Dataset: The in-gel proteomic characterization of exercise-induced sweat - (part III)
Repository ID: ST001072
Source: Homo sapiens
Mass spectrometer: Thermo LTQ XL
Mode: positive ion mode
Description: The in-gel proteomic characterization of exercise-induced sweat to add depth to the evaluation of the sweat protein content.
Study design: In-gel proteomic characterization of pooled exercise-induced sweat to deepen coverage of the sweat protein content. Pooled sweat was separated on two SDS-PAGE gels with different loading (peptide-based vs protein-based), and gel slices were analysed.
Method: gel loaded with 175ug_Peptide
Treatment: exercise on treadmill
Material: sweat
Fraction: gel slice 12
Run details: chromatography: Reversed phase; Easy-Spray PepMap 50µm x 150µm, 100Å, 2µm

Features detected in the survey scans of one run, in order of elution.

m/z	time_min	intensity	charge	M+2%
763.797	13.84	5.8e3	-	-
600.864	13.84	4.9e3	-	-
542.811	13.84	4.8e3	-	-
713.874	13.84	4.5e3	-	-
839.784	13.86	4.8e3	-	-
553.854	13.91	6.1e3	-	-
578.883	13.91	5.3e3	-	-
781.763	13.91	4.8e3	-	-
908.689	13.91	2.8e3	-	-
1014.721	13.93	4.9e3	-	-
718.775	13.93	4.0e3	-	-
442.908	13.93	3.6e3	-	-
703.808	14.04	5.7e3	-	-
360.914	14.04	5.3e3	-	-
360.029	14.04	4.8e3	-	-
655.804	14.04	4.8e3	-	-
525.847	14.04	4.5e3	-	-
588.857	14.09	4.6e3	-	-
1179.642	14.09	4.4e3	-	-
1117.600	14.09	3.6e3	-	-
602.845	14.09	3.4e3	-	-
374.904	14.17	4.9e3	-	-
577.847	14.17	4.4e3	-	-
676.790	14.22	5.4e3	-	-
797.798	14.22	4.5e3	-	-
1148.703	14.30	5.0e3	-	-
854.771	14.32	5.5e3	-	-
669.790	14.32	4.3e3	-	-
598.869	14.34	5.6e3	-	-
1028.704	14.34	5.3e3	-	-
927.754	14.34	4.9e3	-	-
791.780	14.34	4.0e3	-	-
974.815	14.36	5.2e3	-	-
436.891	14.36	2.9e3	-	-
574.852	14.36	2.8e3	-	-
693.806	14.39	4.9e3	-	-
827.809	14.39	4.8e3	-	-
1027.691	14.39	4.0e3	-	-
924.718	14.42	4.4e3	-	-
768.776	14.42	3.8e3	-	-
664.730	14.42	3.4e3	-	-
442.846	14.45	4.6e3	-	-
852.808	14.45	4.0e3	-	-
494.849	14.50	5.7e3	-	-
655.805	14.50	5.4e3	-	-
859.737	14.50	3.9e3	-	-
1244.685	14.50	3.8e3	-	-
515.892	14.53	6.1e3	-	-
683.743	14.53	5.1e3	-	-
1250.705	14.53	5.1e3	-	-
844.816	14.63	4.9e3	-	-
778.785	14.63	4.7e3	-	-
838.779	14.69	4.9e3	-	-
859.806	14.69	4.2e3	-	-
723.766	14.69	4.1e3	-	-
446.826	14.69	4.0e3	-	-
400.861	14.69	3.9e3	-	-
682.882	14.69	3.8e3	-	-
470.874	14.71	6.2e3	-	-
525.847	14.71	5.1e3	-	-
376.887	14.71	4.8e3	-	-
615.829	14.71	4.8e3	-	-
442.908	14.71	3.7e3	-	-
816.846	14.71	3.6e3	-	-
702.864	14.76	6.1e3	-	-
765.735	14.76	4.0e3	-	-
700.825	14.82	5.2e3	-	-
712.759	14.82	5.1e3	-	-
592.817	14.82	5.1e3	-	-
578.883	14.85	5.7e3	-	-
510.822	14.85	4.7e3	-	-
484.852	14.88	4.7e3	-	-
619.807	14.88	4.1e3	-	-
357.067	14.88	3.6e3	-	-
984.768	14.88	3.2e3	-	-
833.825	14.91	4.8e3	-	-
408.920	14.91	4.0e3	-	-
797.796	14.91	3.5e3	-	-
827.810	14.94	5.5e3	-	-
662.813	14.94	3.4e3	-	-
577.848	14.94	3.3e3	-	-
849.739	14.96	3.8e3	-	-
822.720	14.96	3.7e3	-	-
614.811	15.00	5.6e3	-	-
560.812	15.00	4.8e3	-	-
786.691	15.00	4.6e3	-	-
590.853	15.01	4.4e3	-	-
515.892	15.01	3.7e3	-	-
862.725	15.01	2.9e3	-	-
1043.666	15.03	4.3e3	-	-
1092.739	15.03	4.0e3	-	-
570.867	15.03	3.4e3	-	-
823.698	15.03	3.2e3	-	-
436.890	15.03	2.8e3	-	-
788.740	15.06	5.6e3	-	-
781.784	15.06	2.5e3	-	-
846.755	15.14	5.1e3	-	-
674.852	15.14	4.2e3	-	-
819.718	15.14	4.2e3	-	-
823.765	15.16	5.3e3	-	-
693.806	15.16	4.2e3	-	-
808.745	15.16	4.0e3	-	-
723.805	15.16	3.5e3	-	-
1108.711	15.18	5.6e3	-	-
553.854	15.18	5.0e3	-	-
432.896	15.18	2.5e3	-	-
403.851	15.21	4.3e3	-	-
619.806	15.21	3.6e3	-	-
722.775	15.21	3.5e3	-	-
884.763	15.26	6.0e3	-	-
722.851	15.26	4.4e3	-	-
700.824	15.30	3.5e3	-	-
655.805	15.33	5.4e3	-	-
614.810	15.38	5.5e3	-	-
698.828	15.38	2.7e3	-	-
712.758	15.40	3.4e3	-	-
669.794	15.42	5.3e3	-	-
854.773	15.42	4.5e3	-	-
924.716	15.42	4.1e3	-	-
446.826	15.42	3.9e3	-	-
832.762	15.45	3.9e3	-	-
374.903	15.45	3.6e3	-	-
766.758	15.45	3.4e3	-	-
984.770	15.45	3.3e3	-	-
600.865	15.45	3.2e3	-	-
568.826	15.45	2.8e3	-	-
1020.740	15.59	4.2e3	-	-
577.789	15.59	3.6e3	-	-
800.829	15.59	2.8e3	-	-
436.871	15.59	2.7e3	-	-
560.812	15.67	3.9e3	-	-
547.768	15.67	3.2e3	-	-
361.026	15.67	2.9e3	-	-
897.733	15.70	5.8e3	-	-
848.735	15.73	4.5e3	-	-
808.745	15.73	4.5e3	-	-
706.842	15.77	4.7e3	-	-
357.067	15.77	4.6e3	-	-
822.720	15.77	4.5e3	-	-
824.718	15.77	2.8e3	-	-
556.888	15.84	5.5e3	-	-
392.909	15.84	5.4e3	-	-
506.835	15.84	2.3e3	-	-
838.779	15.87	4.2e3	-	-
400.985	15.87	3.9e3	-	-
571.883	15.87	3.8e3	-	-
442.908	15.87	3.7e3	-	-
561.816	15.90	3.5e3	-	-
470.886	15.95	4.0e3	-	-
582.860	15.95	3.8e3	-	-
778.786	15.97	4.6e3	-	-
568.871	15.97	3.5e3	-	-
745.749	15.97	3.1e3	-	-
550.770	15.97	2.9e3	-	-
525.847	16.02	3.3e3	-	-
734.845	16.05	3.8e3	-	-
374.904	16.05	3.3e3	-	-
712.760	16.07	3.1e3	-	-
763.798	16.07	3.1e3	-	-
374.854	16.07	3.0e3	-	-
619.806	16.07	3.0e3	-	-
672.769	16.07	2.6e3	-	-
578.882	16.09	3.2e3	-	-
722.850	16.09	3.0e3	-	-
487.770	16.09	2.3e3	-	-
625.784	16.12	5.9e3	-	-
700.824	16.12	3.8e3	-	-
590.852	16.12	3.1e3	-	-
1108.712	16.12	2.8e3	-	-
408.920	16.18	3.7e3	-	-
410.914	16.18	3.2e3	-	-
703.808	16.18	3.1e3	-	-
366.932	16.18	2.8e3	-	-
578.822	16.18	2.5e3	-	-
678.784	16.18	2.2e3	-	-
819.719	16.21	3.5e3	-	-
614.810	16.21	3.5e3	-	-
1030.695	16.31	3.2e3	-	-
416.901	16.31	3.1e3	-	-
693.807	16.31	2.9e3	-	-
360.029	16.34	5.0e3	-	-
469.889	16.34	3.2e3	-	-
540.814	16.34	2.5e3	-	-
452.881	16.37	3.3e3	-	-
403.851	16.39	2.8e3	-	-
791.780	16.39	2.6e3	-	-
718.835	16.42	2.7e3	-	-
568.870	16.44	2.8e3	-	-
722.851	16.44	2.7e3	-	-
569.824	16.47	4.2e3	-	-
441.924	16.47	2.7e3	-	-
775.807	16.50	3.1e3	-	-
615.830	16.50	3.0e3	-	-
778.786	16.59	3.3e3	-	-
654.805	16.59	2.8e3	-	-
706.841	16.59	2.5e3	-	-
611.854	16.62	2.5e3	-	-
897.734	16.66	4.7e3	-	-
569.824	16.70	3.9e3	-	-
357.067	16.70	3.7e3	-	-
